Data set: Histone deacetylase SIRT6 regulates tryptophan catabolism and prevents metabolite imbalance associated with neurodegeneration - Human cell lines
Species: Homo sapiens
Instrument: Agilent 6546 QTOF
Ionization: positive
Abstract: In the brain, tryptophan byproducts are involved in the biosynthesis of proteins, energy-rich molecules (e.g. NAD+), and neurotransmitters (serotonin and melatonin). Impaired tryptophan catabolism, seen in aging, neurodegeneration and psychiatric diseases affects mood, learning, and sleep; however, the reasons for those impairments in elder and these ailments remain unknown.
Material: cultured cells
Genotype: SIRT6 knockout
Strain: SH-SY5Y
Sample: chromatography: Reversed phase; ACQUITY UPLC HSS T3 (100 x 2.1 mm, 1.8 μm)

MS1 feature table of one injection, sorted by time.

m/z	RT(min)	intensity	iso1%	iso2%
258.279	17.57	2.8e4	-	-
931.526	17.57	2.6e4	56	-
174.017	17.57	2.6e4	-	-
133.034	17.57	1.9e4	-	-
177.134	17.59	1.0e5	9	-
680.479	17.59	9.8e4	47	15
59.060	17.59	9.4e4	-	-
257.147	17.59	8.6e4	-	-
540.446	17.59	6.0e4	30	-
663.453	17.59	5.7e4	41	13
176.139	17.59	5.5e4	19	17
909.544	17.59	5.4e4	52	-
141.113	17.59	4.9e4	-	-
139.050	17.59	4.5e4	-	-
904.589	17.59	3.5e4	59	-
298.346	17.59	3.2e4	-	-
829.481	17.59	2.3e4	52	-
408.367	17.61	8.5e4	25	-
452.393	17.61	7.9e4	28	-
496.420	17.61	7.2e4	36	-
482.404	17.61	6.8e4	27	-
438.378	17.61	6.2e4	28	-
394.352	17.61	6.0e4	27	-
526.430	17.61	5.6e4	30	-
364.341	17.61	4.7e4	28	-
570.456	17.61	4.2e4	36	-
584.472	17.61	4.1e4	34	-
468.388	17.61	3.5e4	29	-
720.552	17.61	3.3e4	51	-
424.362	17.61	3.1e4	30	-
350.326	17.61	3.1e4	24	-
380.336	17.61	3.0e4	27	-
614.482	17.61	2.7e4	40	-
556.441	17.61	2.5e4	33	-
628.498	17.61	2.4e4	41	-
600.467	17.61	1.8e4	45	-
194.117	17.63	4.6e4	-	-
512.414	17.63	3.3e4	29	-
802.513	17.65	4.4e4	51	18
931.734	17.65	4.2e4	63	31
272.258	17.65	3.7e4	-	-
905.718	17.65	3.0e4	59	29
294.240	17.65	2.9e4	-	-
116.107	17.65	2.7e4	-	-
368.424	17.65	1.9e4	-	-
957.750	17.65	1.8e4	72	-
915.760	17.67	9.9e4	-	-
120.065	17.67	7.6e4	-	-
889.744	17.67	7.3e4	57	19
725.508	17.67	3.6e4	-	-
942.778	17.67	2.7e4	36	-
738.503	17.67	1.7e4	-	-
103.955	17.69	4.0e4	-	-
804.476	17.69	3.0e4	54	-
191.040	17.69	2.3e4	-	-
173.201	17.71	6.1e4	-	-
352.054	17.71	5.3e4	13	-
834.521	17.71	5.1e4	52	-
780.479	17.71	3.6e4	50	-
169.058	17.71	3.4e4	-	-
504.359	17.71	3.3e4	36	-
374.036	17.71	3.2e4	-	-
123.091	17.71	2.7e4	-	-
836.539	17.71	2.6e4	50	-
810.524	17.71	2.5e4	50	-
812.540	17.74	1.4e5	50	15
782.494	17.74	5.1e4	44	-
130.050	17.74	4.6e4	-	-
690.505	17.74	3.3e4	51	-
76.039	17.74	3.1e4	-	-
106.049	17.74	2.7e4	-	-
784.512	17.74	2.7e4	-	-
659.511	17.74	2.6e4	41	-
802.461	17.74	2.6e4	66	-
840.572	17.74	2.4e4	55	-
726.508	17.74	2.3e4	41	-
746.567	17.74	2.1e4	50	-
481.285	17.74	2.0e4	-	-
105.953	17.74	1.8e4	-	-
265.111	17.76	9.7e4	14	-
754.534	17.76	4.9e4	48	-
788.542	17.76	4.9e4	42	-
752.518	17.76	3.5e4	48	-
780.549	17.76	3.1e4	56	-
835.665	17.76	3.0e4	54	27
716.521	17.76	2.9e4	-	-
762.525	17.76	2.6e4	64	-
778.534	17.76	2.4e4	50	-
810.596	17.76	2.0e4	53	-
346.046	17.76	2.0e4	-	-
100.112	17.78	5.7e4	-	-
182.961	17.78	4.4e4	16	-
661.525	17.78	2.5e4	43	-
134.045	17.80	3.7e4	-	-
175.119	17.80	1.9e4	-	-
474.226	17.82	3.4e4	-	-
639.223	17.82	2.6e4	-	-
158.165	17.82	2.4e4	-	-
732.552	17.84	5.9e4	40	15
730.537	17.84	3.9e4	41	-
758.567	17.84	3.2e4	51	-
813.682	17.84	2.9e4	58	-
756.550	17.84	2.5e4	42	-
788.614	17.84	2.4e4	46	-
704.522	17.84	1.7e4	43	-
211.946	17.86	3.1e4	-	-
938.447	17.86	2.9e4	97	-
801.904	17.88	1.3e5	89	-
332.915	17.88	6.7e4	-	-
226.012	17.88	5.9e4	-	-
380.208	17.88	4.3e4	21	43
423.742	17.88	3.3e4	57	-
284.910	17.88	3.2e4	-	-
324.883	17.88	2.9e4	-	-
830.864	17.88	2.5e4	53	-
99.512	17.88	2.1e4	-	-
124.964	17.90	1.3e5	-	-
113.017	17.90	1.3e5	-	-
93.503	17.90	1.2e5	-	-
112.519	17.90	1.1e5	-	-
174.956	17.90	9.9e4	-	-
98.961	17.90	9.6e4	-	-
291.889	17.90	8.2e4	-	-
101.964	17.90	8.1e4	-	-
142.991	17.90	7.2e4	-	-
74.530	17.90	6.8e4	-	-
176.953	17.90	6.7e4	-	-
293.884	17.90	6.5e4	-	-
71.990	17.90	6.2e4	-	-
74.032	17.90	6.0e4	-	-
138.980	17.90	5.5e4	-	-
53.018	17.90	5.2e4	-	-
126.960	17.90	5.1e4	-	-
334.911	17.90	4.8e4	-	-
94.045	17.90	3.8e4	-	-
100.956	17.90	3.7e4	-	-
202.996	17.90	3.6e4	-	-
114.016	17.90	3.5e4	-	-
93.005	17.90	3.4e4	-	-
126.967	17.90	3.3e4	-	-
147.952	17.90	3.2e4	-	-
952.462	17.90	3.1e4	100	-
144.957	17.90	3.0e4	-	-
322.887	17.90	2.7e4	-	-
534.939	17.90	2.4e4	76	-
71.492	17.90	2.4e4	-	-
843.879	17.90	2.3e4	92	-
228.007	17.90	2.3e4	-	-
140.975	17.90	2.2e4	-	-
295.881	17.90	2.2e4	-	-
72.990	17.90	2.1e4	-	-
70.495	17.90	2.0e4	-	-
139.987	17.90	1.9e4	-	-
115.964	17.90	1.7e4	-	-
110.008	17.92	1.0e5	10	-
156.077	17.92	2.3e4	-	-
823.899	17.92	2.0e4	104	-
178.949	17.92	1.9e4	-	-
140.961	17.94	1.4e5	-	-
825.898	17.94	3.8e4	78	-
544.282	17.94	3.8e4	81	-
535.606	17.94	1.9e4	-	-
906.923	17.94	1.9e4	78	-
731.348	17.94	1.8e4	77	-
195.993	17.97	7.2e4	17	-
109.521	17.97	4.3e4	-	-
154.967	17.97	3.9e4	-	-
84.959	17.97	2.6e4	-	-
68.495	17.97	2.4e4	-	-
800.405	17.97	1.8e4	101	-
806.936	17.99	7.7e4	89	-
82.022	17.99	6.1e4	-	-
102.034	17.99	5.9e4	-	-
171.959	17.99	4.9e4	-	-
792.917	17.99	3.7e4	76	-
814.421	17.99	3.4e4	108	-
87.509	17.99	3.1e4	-	-
130.521	17.99	1.9e4	-	-
83.517	17.99	1.8e4	-	-
110.509	17.99	1.7e4	-	-
797.937	18.01	7.5e4	82	-
532.294	18.01	1.9e4	91	-
878.964	18.03	5.5e4	95	-
947.453	18.03	4.9e4	84	-
812.453	18.03	2.2e4	61	-
686.385	18.03	2.2e4	43	-
184.073	18.05	1.0e5	-	-
938.464	18.05	3.3e4	100	-
980.503	18.05	3.2e4	111	-
892.979	18.05	2.7e4	78	-
910.988	18.05	2.0e4	62	-
945.953	18.05	1.8e4	-	-
890.963	18.05	1.7e4	67	-
774.446	18.07	5.9e4	59	-
924.502	18.07	2.9e4	97	-
631.971	18.07	1.9e4	102	-
890.654	18.09	4.7e4	59	24
694.383	18.09	4.1e4	36	-
787.927	18.09	3.6e4	43	-
966.980	18.09	3.0e4	95	-
811.952	18.09	2.4e4	56	-
704.357	18.09	1.9e4	-	-
930.984	18.11	3.8e4	-	-
941.473	18.11	2.4e4	83	-
366.139	18.13	1.4e5	18	-
149.988	18.13	7.7e4	15	-
292.102	18.13	6.5e4	16	-
789.465	18.13	3.1e4	-	-
348.070	18.13	2.9e4	-	-
152.477	18.13	2.5e4	34	-
934.009	18.13	2.5e4	32	-
918.685	18.13	1.8e4	62	-
654.339	18.13	1.7e4	-	-
788.963	18.15	7.9e4	-	-
773.944	18.15	7.4e4	-	-
817.053	18.15	4.2e4	-	-
140.951	18.15	4.0e4	-	-
96.011	18.15	3.4e4	-	-
694.884	18.15	3.1e4	-	-
786.934	18.15	3.1e4	86	-
788.427	18.15	2.8e4	-	-
204.086	18.15	2.6e4	-	-
704.691	18.15	2.1e4	65	-
967.982	18.15	2.0e4	-	-
919.492	18.17	1.0e5	95	-
930.482	18.17	3.9e4	66	24
454.154	18.17	3.3e4	-	-
910.486	18.17	2.0e4	-	-
800.950	18.17	1.9e4	-	-
817.387	18.24	3.3e4	-	-
762.700	18.24	1.8e4	113	-
613.330	18.26	4.3e4	91	-
60.050	18.26	2.4e4	-	-
907.724	18.26	2.3e4	-	-
274.092	18.26	1.8e4	-	-
775.450	18.26	1.8e4	-	-
816.718	18.28	3.7e4	52	-
132.077	18.28	1.9e4	-	-
933.507	18.30	2.5e4	-	-
917.402	18.30	2.0e4	-	-
916.398	18.36	2.9e4	125	-
875.395	18.36	2.3e4	125	-
907.054	18.38	2.1e4	119	-
758.014	18.40	3.7e4	109	-
162.907	18.40	1.8e4	-	-
749.342	18.42	2.9e4	106	-
282.910	18.47	7.2e4	21	-
241.883	18.47	3.7e4	-	-
165.983	18.49	1.8e4	-	-
763.680	18.51	2.2e4	-	-
763.345	18.57	2.1e4	-	-
946.953	18.63	2.6e4	-	-
946.451	18.76	2.8e4	-	-
97.529	18.82	1.8e4	-	-
199.029	19.05	3.9e4	-	-
118.094	19.05	3.0e4	-	-
174.953	19.09	6.8e4	-	-
200.994	19.13	4.5e4	-	-
158.970	19.13	4.0e4	-	-
110.521	19.16	7.2e4	-	-
87.509	19.16	2.4e4	-	-
97.968	19.18	7.7e4	5	-
328.915	19.18	2.6e4	-	-
318.886	19.18	2.3e4	19	-
109.943	19.20	4.8e4	-	-
147.970	19.22	5.2e4	-	-
153.982	19.22	5.0e4	-	-
109.022	19.22	4.6e4	-	-
247.943	19.22	1.9e4	-	-
209.945	19.22	1.8e4	-	-
127.961	19.22	1.8e4	-	-
180.989	19.24	1.1e5	-	-
186.981	19.24	6.3e4	-	-
304.891	19.24	2.4e4	-	-
287.888	19.26	8.0e4	-	-
348.946	19.26	6.2e4	-	-
96.011	19.26	3.1e4	-	-
113.963	19.28	4.3e4	-	-
140.961	19.28	4.1e4	-	-
98.512	19.28	3.3e4	-	-
149.988	19.30	8.7e4	16	8
81.937	19.30	8.4e4	-	-
181.988	19.30	5.2e4	-	-
112.956	19.30	5.0e4	-	-
183.987	19.32	1.2e5	-	-
139.963	19.32	6.8e4	-	-
110.008	19.32	5.4e4	-	-
131.930	19.34	4.6e4	-	-
127.457	19.39	2.5e4	-	-
141.966	19.41	4.1e4	-	-
351.435	19.41	3.5e4	-	-
154.967	19.41	2.8e4	-	-
195.993	19.43	4.5e4	-	-
181.977	19.43	2.0e4	-	-
140.951	19.47	4.7e4	-	-
72.937	19.47	2.5e4	-	-
108.961	19.51	1.7e4	-	-
357.447	19.66	2.2e4	-	-
350.932	19.68	2.5e4	-	-
371.949	19.68	1.8e4	-	-
328.433	19.74	2.0e4	-	-
118.094	19.76	3.2e4	-	-
138.480	19.76	1.9e4	-	-
118.094	20.18	3.3e4	-	-
118.094	20.99	3.6e4	-	-
118.094	21.77	3.5e4	-	-
